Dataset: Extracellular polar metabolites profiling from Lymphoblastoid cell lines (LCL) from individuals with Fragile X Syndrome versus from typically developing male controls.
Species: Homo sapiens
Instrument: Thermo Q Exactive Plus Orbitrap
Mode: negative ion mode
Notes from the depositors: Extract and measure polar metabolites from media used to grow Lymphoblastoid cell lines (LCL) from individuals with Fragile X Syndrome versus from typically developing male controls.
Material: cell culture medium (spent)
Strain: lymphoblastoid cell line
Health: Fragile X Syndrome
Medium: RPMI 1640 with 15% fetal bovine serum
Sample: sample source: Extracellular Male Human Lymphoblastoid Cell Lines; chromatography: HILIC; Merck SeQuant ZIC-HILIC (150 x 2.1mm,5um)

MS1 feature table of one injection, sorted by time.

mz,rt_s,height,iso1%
112.998,258,7.8e4,-
307.131,258,6.9e4,-
208.062,258,6.3e4,-
320.101,258,6.3e4,-
72.008,258,5.9e4,-
215.104,258,5.8e4,-
182.056,258,5.5e4,-
113.023,258,5.1e4,-
112.014,258,4.8e4,-
148.070,258,4.6e4,-
194.056,258,4.5e4,-
110.974,259,3.0e5,-
188.082,259,6.9e4,-
96.044,259,6.4e4,-
92.994,259,5.2e4,-
267.091,261,7.0e4,-
158.081,262,8.8e4,-
351.076,263,5.7e4,24
126.055,265,5.1e4,-
240.085,267,6.3e4,-
195.033,267,6.0e4,-
316.034,267,4.6e4,-
146.081,268,1.3e5,-
115.002,268,8.6e4,-
216.052,268,6.4e4,-
374.087,268,5.5e4,-
281.099,269,3.7e5,-
725.194,269,7.7e4,-
123.066,269,6.0e4,-
134.912,269,4.3e4,-
476.981,270,6.2e4,-
400.054,270,5.2e4,-
88.039,271,2.4e5,-
217.108,271,1.7e5,-
307.131,271,1.3e5,-
115.014,271,1.3e5,-
408.106,271,1.1e5,-
344.025,271,1.1e5,-
407.037,271,8.6e4,-
414.098,271,7.5e4,-
122.024,271,7.1e4,-
152.082,271,7.1e4,-
176.065,271,6.4e4,-
108.044,271,6.3e4,-
151.070,271,5.9e4,-
92.013,271,5.7e4,-
118.037,271,5.4e4,-
217.084,271,5.0e4,-
123.044,271,4.9e4,-
219.175,271,4.8e4,-
307.098,271,1.2e5,-
472.983,271,4.9e4,-
390.029,272,1.4e5,-
84.950,272,1.1e5,-
215.049,272,1.0e5,-
422.002,272,7.9e4,27
677.294,273,4.5e4,50
184.960,274,7.7e4,-
307.127,274,9.1e4,-
231.006,274,4.3e4,-
323.107,275,1.1e5,-
329.094,275,1.0e5,-
110.999,275,7.2e4,-
138.018,275,5.3e4,-
243.081,275,2.3e5,-
437.214,275,1.1e5,-
247.072,275,7.3e4,-
526.223,275,6.6e4,32
452.029,277,3.3e5,-
310.111,277,1.9e5,7
322.077,277,1.3e5,-
274.128,277,1.2e5,-
570.213,277,1.0e5,-
435.063,277,8.6e4,-
76.778,277,7.2e4,-
449.033,277,7.2e4,-
192.048,277,7.1e4,-
475.982,277,6.9e4,-
453.024,277,6.8e4,-
80.010,277,6.0e4,-
478.982,277,9.3e4,-
82.953,278,3.2e5,-
208.062,278,8.2e4,-
241.120,278,5.0e4,-
480.984,278,4.6e4,-
307.136,278,4.6e4,-
137.071,279,3.3e5,-
168.013,279,1.6e5,-
342.598,279,1.4e5,-
176.071,279,1.3e5,-
265.075,279,1.3e5,-
151.006,279,1.3e5,-
305.096,279,1.1e5,-
190.061,279,1.1e5,-
233.093,279,1.1e5,-
146.046,279,1.0e5,-
144.019,279,9.4e4,-
131.043,279,8.9e4,-
119.043,279,8.7e4,-
106.048,279,8.1e4,-
215.068,279,7.7e4,-
218.068,279,7.0e4,-
186.041,279,6.9e4,-
250.084,279,6.2e4,-
141.029,279,5.9e4,-
288.109,279,5.8e4,-
163.070,279,5.6e4,-
477.982,279,5.6e4,-
217.084,279,5.2e4,-
110.071,279,5.1e4,-
257.079,279,4.8e4,-
127.014,279,4.7e4,-
166.024,279,4.6e4,-
227.118,279,4.5e4,-
373.084,280,2.5e5,-
296.100,280,6.7e4,-
117.019,281,3.1e5,-
135.066,281,2.3e5,-
115.014,281,1.9e5,-
137.046,281,1.5e5,-
518.127,281,1.4e5,-
177.041,281,1.4e5,-
201.089,281,1.4e5,-
179.057,281,1.4e5,-
164.057,281,1.4e5,-
119.035,281,1.2e5,-
187.073,281,1.2e5,-
97.003,281,1.2e5,-
84.019,281,1.2e5,-
100.998,281,1.1e5,-
162.055,281,1.1e5,-
79.029,281,1.0e5,-
112.003,281,9.8e4,-
106.036,281,9.8e4,-
164.065,281,9.4e4,-
126.018,281,8.9e4,-
153.066,281,8.5e4,-
137.054,281,8.3e4,-
207.088,281,7.8e4,-
174.041,281,7.8e4,-
220.083,281,7.5e4,-
73.016,281,7.0e4,-
216.052,281,7.0e4,-
147.055,281,6.9e4,-
220.107,281,6.8e4,-
168.077,281,6.2e4,-
194.056,281,6.1e4,-
263.105,281,6.0e4,-
107.060,281,5.6e4,-
235.073,281,5.1e4,-
221.067,281,4.8e4,-
206.068,281,4.3e4,-
163.039,282,1.1e5,-
114.055,282,9.0e4,-
96.044,282,5.8e4,-
192.077,282,5.0e4,-
615.232,283,8.4e4,33
110.999,284,7.0e4,-
144.102,284,5.9e4,-
92.928,284,5.2e4,-
219.175,284,5.1e4,-
109.076,284,4.8e4,-
342.097,285,3.1e5,11
115.002,285,9.3e4,-
261.106,285,6.4e4,-
142.050,287,2.6e5,-
169.061,287,1.9e5,-
320.100,287,5.7e4,-
226.035,287,8.4e4,-
135.044,288,1.6e5,-
197.057,288,7.5e4,-
123.066,288,7.0e4,-
221.104,288,6.4e4,-
242.068,288,6.3e4,-
121.003,288,6.1e4,-
113.023,288,5.7e4,-
137.054,288,5.6e4,-
164.115,288,5.0e4,-
92.994,288,4.6e4,-
158.126,288,4.3e4,-
134.893,289,2.9e5,-
196.028,289,1.3e5,-
130.050,289,1.3e5,-
211.976,289,9.0e4,-
138.018,289,5.8e4,-
72.008,289,5.6e4,-
134.912,289,5.3e4,-
319.598,290,6.8e4,-
136.890,291,1.1e5,-
162.892,291,5.4e4,-
102.055,292,8.3e4,-
106.043,292,7.0e4,-
306.058,294,1.7e5,-
114.933,294,1.6e5,-
144.029,294,1.6e5,-
272.883,294,1.3e5,-
149.035,294,7.4e4,-
119.035,294,6.7e4,-
126.055,294,6.1e4,-
134.054,294,6.0e4,-
442.111,294,5.8e4,-
214.109,294,5.6e4,-
94.037,294,4.9e4,-
112.014,294,4.8e4,-
281.992,294,4.4e4,-
238.002,294,8.6e4,-
117.020,295,2.0e5,-
126.030,295,8.7e4,-
106.043,295,8.4e4,-
243.062,295,8.2e4,9
131.043,295,8.2e4,-
147.055,295,8.1e4,-
218.068,295,8.0e4,-
106.036,295,7.7e4,-
189.089,295,7.4e4,-
220.083,295,7.0e4,-
126.018,295,6.2e4,-
155.045,295,6.2e4,-
279.083,295,5.9e4,-
122.054,295,5.9e4,-
217.084,295,5.7e4,-
199.098,295,5.6e4,-
174.041,295,5.4e4,-
123.044,295,5.2e4,-
123.030,295,5.1e4,-
151.069,295,4.3e4,-
100.932,297,1.9e5,-
217.073,297,9.5e4,-
212.057,297,7.7e4,-
146.046,297,7.6e4,-
124.058,297,5.0e4,-
188.082,297,4.9e4,-
147.044,298,2.7e5,-
245.078,298,2.2e5,19
115.919,298,1.7e5,-
308.074,298,1.1e5,-
236.056,298,8.8e4,-
316.013,298,6.6e4,-
213.185,298,5.2e4,-
220.007,298,4.6e4,-
124.039,298,4.3e4,-
263.023,298,2.0e5,-
385.071,298,4.6e4,15
249.049,299,1.3e5,17
351.133,299,9.1e4,-
162.892,299,5.8e4,-
249.948,299,4.9e4,-
116.070,301,1.2e5,-
172.957,301,1.1e5,-
192.066,301,9.7e4,-
121.059,301,8.3e4,-
220.083,301,6.7e4,-
178.072,301,6.7e4,-
146.024,301,6.2e4,-
123.066,301,6.1e4,-
96.044,301,5.9e4,-
219.175,301,5.2e4,-
254.116,301,4.7e4,-
195.905,302,2.2e5,-
288.986,302,1.1e5,-
150.022,302,9.4e4,-
270.975,304,1.2e5,-
96.976,304,1.1e5,-
162.959,304,8.9e4,-
240.870,304,7.8e4,-
256.028,304,6.0e4,-
238.870,304,5.5e4,-
237.871,304,4.6e4,-
121.028,305,2.7e5,-
99.924,305,1.3e5,-
231.006,305,5.2e4,-
95.979,307,1.9e5,-
234.872,307,5.4e4,-
189.057,308,2.1e5,-
97.057,308,1.7e5,-
91.039,309,3.9e5,-
231.100,309,9.4e4,-
292.140,309,8.3e4,-
486.144,309,6.3e4,-
266.079,309,5.9e4,-
228.052,309,5.9e4,-
265.058,309,5.5e4,-
227.165,309,5.5e4,-
228.205,309,5.1e4,-
222.015,309,5.0e4,-
268.924,309,4.9e4,-
292.924,309,4.6e4,-
232.120,309,4.6e4,-
229.109,309,4.6e4,-
339.095,311,1.3e5,-
248.582,311,1.2e5,-
230.104,312,2.5e5,-
255.100,312,2.3e5,-
229.084,312,1.7e5,-
90.932,312,1.6e5,-
232.084,312,1.5e5,-
226.073,312,1.5e5,-
244.084,312,1.4e5,-
230.068,312,1.3e5,-
282.111,312,1.2e5,-
379.097,312,1.1e5,-
228.931,312,1.1e5,-
300.122,312,9.6e4,-
276.100,312,9.1e4,-
273.111,312,8.9e4,-
285.111,312,8.7e4,-
238.109,312,8.7e4,-
227.068,312,8.6e4,-
245.116,312,8.3e4,-
270.111,312,7.8e4,-
244.120,312,7.5e4,-
265.085,312,7.4e4,-
89.007,314,3.2e5,-
89.040,314,3.1e5,-
247.892,314,9.2e4,-
183.067,315,3.2e5,-
237.089,315,2.9e5,-
223.073,315,2.1e5,-
242.104,315,2.0e5,-
227.105,315,1.6e5,-
238.084,315,1.4e5,-
240.100,315,1.3e5,-
280.131,315,1.2e5,-
226.092,315,1.2e5,-
222.078,315,1.2e5,-
268.095,315,1.2e5,-
249.089,315,1.0e5,-
254.105,315,9.8e4,-
271.131,315,9.5e4,-
234.099,315,9.4e4,-
236.094,315,8.6e4,-
260.079,315,8.5e4,-
271.095,315,8.3e4,-
247.094,315,7.6e4,-
267.111,315,7.2e4,-
243.062,315,7.0e4,-
115.019,317,3.7e5,-
171.946,317,3.1e5,-
74.023,317,2.0e5,-
272.020,317,1.8e5,-
607.223,317,9.7e4,-
226.083,318,4.0e5,3
243.968,318,2.7e5,-
171.138,318,1.9e5,-
687.203,318,9.3e4,-
343.094,318,9.1e4,-
234.914,318,8.4e4,-
97.057,319,3.0e5,-
222.011,319,9.2e4,-
222.063,319,8.2e4,-
311.998,321,1.3e5,-
231.943,322,1.7e5,-
214.945,322,1.2e5,-
198.903,324,2.1e5,-
319.097,324,1.0e5,-
398.971,324,7.0e4,-
239.059,324,6.9e4,-
316.890,324,6.6e4,-
238.058,324,6.5e4,-
685.201,325,4.0e5,37
396.087,325,2.6e5,-
112.050,325,1.4e5,-
185.154,325,1.1e5,-
159.918,325,1.1e5,-
126.030,325,1.1e5,-
137.046,325,9.5e4,-
220.083,325,7.7e4,-
242.068,325,6.0e4,-
261.074,325,5.8e4,-
314.990,325,5.1e4,-
252.074,325,4.7e4,-
249.149,325,4.3e4,-
201.077,327,4.1e5,-
210.078,327,3.9e5,-
214.073,327,3.7e5,-
212.093,327,3.7e5,-
108.055,327,3.4e5,-
137.034,327,3.4e5,-
183.067,327,3.4e5,-
134.071,327,3.3e5,-
158.046,327,3.1e5,-
174.077,327,3.1e5,-
160.062,327,3.0e5,-
120.019,327,2.9e5,-
135.066,327,2.7e5,-
156.056,327,2.6e5,-
190.072,327,2.6e5,-
138.030,327,2.5e5,-
188.057,327,2.5e5,-
191.057,327,2.5e5,-
117.019,327,2.5e5,-
196.062,327,2.4e5,-
204.088,327,2.4e5,-
162.913,327,2.3e5,-
158.071,327,2.3e5,-
147.030,327,2.3e5,-
132.019,327,2.2e5,-
200.093,327,2.2e5,-
155.035,327,2.1e5,-
96.055,327,2.0e5,-
